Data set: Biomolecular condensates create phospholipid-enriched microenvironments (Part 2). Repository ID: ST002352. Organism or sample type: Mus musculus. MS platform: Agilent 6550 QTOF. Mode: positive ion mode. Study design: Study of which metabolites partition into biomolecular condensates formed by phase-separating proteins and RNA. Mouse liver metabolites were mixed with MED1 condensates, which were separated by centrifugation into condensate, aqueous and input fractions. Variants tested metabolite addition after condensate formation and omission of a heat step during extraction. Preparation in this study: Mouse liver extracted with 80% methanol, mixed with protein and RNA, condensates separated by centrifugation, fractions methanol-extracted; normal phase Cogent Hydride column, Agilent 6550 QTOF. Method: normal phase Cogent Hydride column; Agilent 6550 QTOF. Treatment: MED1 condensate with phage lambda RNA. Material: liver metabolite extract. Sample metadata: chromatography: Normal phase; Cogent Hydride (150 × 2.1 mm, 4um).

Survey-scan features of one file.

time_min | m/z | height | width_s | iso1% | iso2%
1.19 | 509.5 | 1.1e4 | 36 | - | -
1.19 | 384.4 | 1.0e4 | 23 | - | -
1.19 | 163.1 | 1.0e4 | 41 | - | -
1.19 | 168.1 | 9.9e3 | 11 | - | -
1.19 | 211.2 | 9.1e3 | 9 | - | -
1.20 | 258.2 | 3.5e4 | 42 | - | -
1.20 | 370.3 | 3.5e4 | 43 | - | -
1.20 | 225.2 | 3.4e4 | 6 | - | -
1.20 | 95.1 | 3.4e4 | 42 | - | -
1.20 | 197.1 | 3.2e4 | 43 | - | -
1.20 | 397.4 | 3.1e4 | 42 | 32 | -
1.20 | 211.2 | 3.1e4 | 43 | - | -
1.20 | 416.3 | 2.8e4 | 26 | - | -
1.20 | 399.3 | 2.6e4 | 13 | - | -
1.20 | 367.4 | 2.3e4 | 8 | - | -
1.20 | 425.4 | 2.1e4 | 42 | 43 | -
1.20 | 444.4 | 1.9e4 | 24 | - | -
1.20 | 453.4 | 1.7e4 | 41 | - | -
1.20 | 119.1 | 1.7e4 | 43 | - | -
1.20 | 151.1 | 1.7e4 | 24 | - | -
1.20 | 216.1 | 1.6e4 | 43 | - | -
1.20 | 326.3 | 1.6e4 | 44 | - | -
1.20 | 171.1 | 1.6e4 | 43 | - | -
1.20 | 260.2 | 1.6e4 | 41 | - | -
1.20 | 334.2 | 1.6e4 | 28 | - | -
1.20 | 347.3 | 1.1e4 | 18 | - | -
1.20 | 292.2 | 1.1e4 | 23 | - | -
1.20 | 149.1 | 1.0e4 | 17 | - | -
1.20 | 143.1 | 9.9e3 | 12 | - | -
1.20 | 496.5 | 9.3e3 | 13 | - | -
1.22 | 167.1 | 3.7e4 | 13 | - | -
1.22 | 345.1 | 3.6e4 | 14 | - | -
1.22 | 301.2 | 3.6e4 | 42 | 31 | -
1.22 | 215.1 | 3.4e4 | 42 | - | -
1.22 | 339.3 | 3.3e4 | 41 | - | -
1.22 | 274.2 | 3.3e4 | 42 | - | -
1.22 | 216.2 | 3.3e4 | 42 | - | -
1.22 | 232.2 | 3.2e4 | 42 | - | -
1.22 | 385.3 | 3.2e4 | 11 | - | -
1.22 | 185.1 | 3.2e4 | 42 | - | -
1.22 | 239.2 | 3.1e4 | 41 | - | -
1.22 | 253.2 | 3.1e4 | 43 | - | -
1.22 | 145.1 | 2.9e4 | 43 | - | -
1.22 | 199.1 | 2.6e4 | 42 | - | -
1.22 | 281.2 | 2.6e4 | 9 | - | -
1.22 | 137.1 | 2.5e4 | 12 | - | -
1.22 | 398.4 | 2.4e4 | 43 | - | -
1.22 | 227.1 | 2.4e4 | 42 | - | -
1.22 | 332.1 | 2.3e4 | 16 | - | -
1.22 | 430.4 | 2.3e4 | 44 | - | -
1.22 | 413.4 | 2.2e4 | 14 | - | -
1.22 | 337.3 | 1.9e4 | 42 | - | -
1.22 | 155.1 | 1.9e4 | 9 | - | -
1.22 | 193.1 | 1.8e4 | 42 | - | -
1.22 | 517.3 | 1.5e4 | 7 | - | -
1.22 | 253.1 | 1.5e4 | 44 | - | -
1.22 | 423.4 | 1.4e4 | 41 | - | -
1.22 | 209.1 | 1.3e4 | 45 | - | -
1.22 | 495.5 | 1.2e4 | 37 | - | -
1.22 | 214.2 | 1.2e4 | 46 | - | -
1.22 | 387.3 | 1.2e4 | 10 | - | -
1.22 | 157.1 | 1.1e4 | 11 | - | -
1.22 | 816.4 | 1.1e4 | 4 | - | -
1.22 | 153.1 | 1.1e4 | 10 | - | -
1.22 | 510.5 | 1.0e4 | 21 | - | -
1.22 | 157.1 | 1.0e4 | 19 | - | -
1.22 | 662.1 | 9.8e3 | 12 | - | -
1.22 | 412.4 | 9.6e3 | 20 | - | -
1.22 | 113.1 | 9.1e3 | 7 | - | -
1.22 | 93.1 | 8.8e3 | 6 | - | -
1.23 | 225.1 | 3.7e4 | 42 | - | -
1.23 | 244.2 | 3.5e4 | 41 | - | -
1.23 | 482.3 | 3.4e4 | 9 | - | -
1.23 | 288.2 | 3.4e4 | 43 | - | -
1.23 | 253.2 | 3.3e4 | 43 | - | -
1.23 | 465.3 | 3.2e4 | 8 | - | -
1.23 | 500.3 | 3.2e4 | 8 | 33 | -
1.23 | 273.2 | 3.1e4 | 41 | - | -
1.23 | 183.1 | 3.1e4 | 42 | - | -
1.23 | 816.6 | 3.0e4 | 5 | 59 | -
1.23 | 384.3 | 2.9e4 | 43 | - | -
1.23 | 414.4 | 2.7e4 | 27 | - | -
1.23 | 251.2 | 2.7e4 | 6 | - | -
1.23 | 267.2 | 2.5e4 | 43 | - | -
1.23 | 242.2 | 2.4e4 | 11 | - | -
1.23 | 265.2 | 2.2e4 | 7 | - | -
1.23 | 179.1 | 2.2e4 | 42 | - | -
1.23 | 426.4 | 1.9e4 | 28 | - | -
1.23 | 427.4 | 1.9e4 | 11 | - | -
1.23 | 139.1 | 1.9e4 | 43 | - | -
1.23 | 538.3 | 1.7e4 | 6 | - | -
1.23 | 362.3 | 1.7e4 | 41 | - | -
1.23 | 320.2 | 1.6e4 | 41 | - | -
1.23 | 323.3 | 1.5e4 | 24 | - | -
1.23 | 290.2 | 1.5e4 | 43 | - | -
1.23 | 230.1 | 1.5e4 | 43 | - | -
1.23 | 290.2 | 1.4e4 | 44 | - | -
1.23 | 481.5 | 1.3e4 | 15 | - | -
1.23 | 468.4 | 1.3e4 | 43 | - | -
1.23 | 142.1 | 1.3e4 | 43 | - | -
1.23 | 404.3 | 1.2e4 | 41 | - | -
1.23 | 845.3 | 1.2e4 | 4 | - | -
1.23 | 135.1 | 1.2e4 | 4 | - | -
1.23 | 368.3 | 1.1e4 | 42 | - | -
1.23 | 479.5 | 1.1e4 | 25 | - | -
1.23 | 484.4 | 1.0e4 | 29 | - | -
1.23 | 193.2 | 1.0e4 | 30 | - | -
1.23 | 272.2 | 9.7e3 | 42 | - | -
1.23 | 393.4 | 8.9e3 | 5 | - | -
1.23 | 454.5 | 8.8e3 | 11 | - | -
1.27 | 914.4 | 2.0e4 | 4 | - | -
1.27 | 853.4 | 1.9e4 | 4 | - | -
1.28 | 901.3 | 2.5e4 | 6 | - | -
1.28 | 773.6 | 1.5e4 | 5 | - | -
1.30 | 31.5 | 2.9e4 | 4 | - | -
1.30 | 31.6 | 2.7e4 | 4 | - | -
1.30 | 1347.1 | 2.1e4 | 4 | - | -
1.30 | 31.5 | 1.8e4 | 4 | - | -
1.32 | 586.4 | 2.2e4 | 7 | - | -
1.32 | 31.6 | 2.1e4 | 4 | - | -
1.32 | 607.4 | 1.5e4 | 6 | - | -
1.32 | 1355.5 | 1.3e4 | 4 | - | -
1.32 | 679.4 | 9.4e3 | 4 | - | -
1.33 | 492.3 | 2.8e4 | 6 | 40 | -
1.35 | 930.4 | 3.5e4 | 9 | - | -
1.35 | 427.2 | 2.5e4 | 11 | - | -
1.35 | 1152.4 | 2.3e4 | 9 | 67 | -
1.35 | 569.4 | 2.0e4 | 5 | - | -
1.35 | 403.3 | 1.7e4 | 4 | - | -
1.35 | 695.4 | 1.5e4 | 6 | - | -
1.35 | 583.4 | 1.5e4 | 5 | - | -
1.35 | 363.3 | 1.3e4 | 5 | - | -
1.35 | 604.5 | 1.3e4 | 5 | - | -
1.35 | 321.3 | 1.2e4 | 39 | - | -
1.35 | 569.4 | 9.5e3 | 5 | - | -
1.37 | 353.3 | 3.7e4 | 14 | - | -
1.37 | 381.3 | 3.4e4 | 7 | - | -
1.37 | 395.4 | 2.0e4 | 5 | - | -
1.37 | 409.4 | 1.9e4 | 10 | - | -
1.37 | 428.4 | 1.7e4 | 14 | - | -
1.37 | 456.4 | 1.5e4 | 4 | - | -
1.37 | 442.4 | 1.5e4 | 5 | - | -
1.37 | 472.3 | 1.3e4 | 5 | - | -
1.37 | 884.4 | 1.2e4 | 7 | - | -
1.38 | 370.3 | 3.6e4 | 7 | - | -
1.38 | 561.5 | 3.4e4 | 4 | - | -
1.38 | 279.2 | 3.4e4 | 6 | - | -
1.38 | 91.1 | 3.4e4 | 7 | - | -
1.38 | 397.3 | 2.9e4 | 8 | - | -
1.38 | 295.2 | 2.6e4 | 22 | - | -
1.38 | 369.3 | 2.6e4 | 5 | - | -
1.38 | 281.2 | 2.6e4 | 12 | - | -
1.38 | 343.3 | 2.3e4 | 7 | - | -
1.38 | 309.2 | 2.2e4 | 5 | - | -
1.38 | 221.1 | 2.1e4 | 5 | - | -
1.38 | 351.2 | 2.1e4 | 5 | - | -
1.38 | 309.3 | 1.9e4 | 5 | - | -
1.38 | 358.3 | 1.7e4 | 4 | - | -
1.38 | 483.3 | 1.7e4 | 4 | - | -
1.38 | 412.4 | 1.6e4 | 21 | - | -
1.38 | 365.3 | 1.6e4 | 6 | - | -
1.38 | 428.3 | 1.3e4 | 4 | - | -
1.38 | 465.4 | 1.2e4 | 34 | - | -
1.38 | 335.3 | 1.2e4 | 5 | - | -
1.38 | 437.4 | 1.2e4 | 4 | - | -
1.38 | 481.5 | 1.0e4 | 4 | - | -
1.40 | 133.1 | 3.7e4 | 6 | - | -
1.40 | 279.2 | 2.7e4 | 9 | - | -
1.40 | 149.1 | 2.3e4 | 8 | - | -
1.40 | 437.3 | 1.8e4 | 4 | - | -
1.42 | 281.2 | 3.1e4 | 10 | - | -
1.43 | 398.3 | 2.5e4 | 9 | - | -
1.43 | 351.3 | 1.8e4 | 9 | - | -
1.43 | 365.3 | 1.6e4 | 10 | - | -
1.43 | 407.3 | 1.5e4 | 9 | - | -
1.45 | 321.3 | 3.6e4 | 4 | - | -
1.45 | 367.4 | 2.4e4 | 20 | - | -
1.45 | 703.7 | 2.3e4 | 6 | - | -
1.45 | 337.3 | 2.2e4 | 18 | - | -
1.47 | 274.2 | 3.4e4 | 13 | - | -
1.47 | 425.3 | 3.2e4 | 9 | - | -
1.47 | 1000.8 | 2.6e4 | 7 | 66 | -
1.47 | 309.2 | 2.5e4 | 15 | - | -
1.47 | 323.3 | 2.4e4 | 11 | - | -
1.47 | 390.3 | 1.7e4 | 18 | - | -
1.47 | 107.1 | 1.7e4 | 19 | - | -
1.47 | 147.1 | 1.6e4 | 13 | - | -
1.47 | 236.2 | 1.4e4 | 5 | - | -
1.48 | 647.6 | 3.2e4 | 5 | - | -
1.48 | 282.3 | 3.2e4 | 3 | - | -
1.48 | 319.3 | 2.1e4 | 8 | - | -
1.48 | 207.1 | 1.8e4 | 21 | - | -
1.50 | 109.1 | 3.4e4 | 14 | - | -
1.50 | 200.2 | 2.9e4 | 5 | - | -
1.50 | 216.2 | 1.8e4 | 6 | - | -
1.50 | 161.1 | 1.3e4 | 13 | - | -
1.51 | 326.3 | 3.3e4 | 4 | - | -
1.51 | 121.1 | 3.3e4 | 6 | - | -
1.51 | 267.2 | 3.1e4 | 13 | - | -
1.51 | 266.2 | 2.8e4 | 9 | - | -
